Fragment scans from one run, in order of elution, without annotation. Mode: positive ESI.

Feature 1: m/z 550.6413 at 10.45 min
[104.009, 17]
[135.006, 12]
[216.923, 12]
[226.953, 36]
[243.946, 46]
[264.267, 32]
[278.979, 13]
[293.311, 14]
[296.322, 18]
[298.348, 100]
[299.347, 16]
[347.000, 16]
[348.147, 13]
[359.010, 17]
[380.992, 17]
[443.041, 14]
[462.312, 17]
[510.971, 20]

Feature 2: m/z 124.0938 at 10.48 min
[83.061, 100]
[84.048, 29]
[107.060, 23]

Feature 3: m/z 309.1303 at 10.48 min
[77.058, 8]
[84.878, 11]
[90.978, 10]
[107.968, 10]
[133.000, 8]
[140.975, 8]
[169.082, 7]
[172.981, 24]
[243.952, 7]
[257.049, 7]
[265.985, 7]
[307.103, 5]
[307.311, 9]
[309.131, 100]

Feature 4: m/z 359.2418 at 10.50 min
[90.977, 42]
[158.962, 10]
[222.973, 5]
[226.945, 8]
[297.120, 11]
[306.227, 7]
[318.958, 7]
[321.155, 6]
[359.240, 100]

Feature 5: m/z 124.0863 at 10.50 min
[83.063, 3]
[124.088, 100]

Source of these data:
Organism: Homo sapiens
Acquired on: impact
Study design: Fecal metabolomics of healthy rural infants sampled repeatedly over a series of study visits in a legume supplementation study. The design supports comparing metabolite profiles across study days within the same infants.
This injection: material: feces; time: day 12; extract: ethanol-water (9:1); clinical group: healthy; method: C18 reverse phase, ESI positive, Maxis Impact HD
Study: Malawi Legume Study
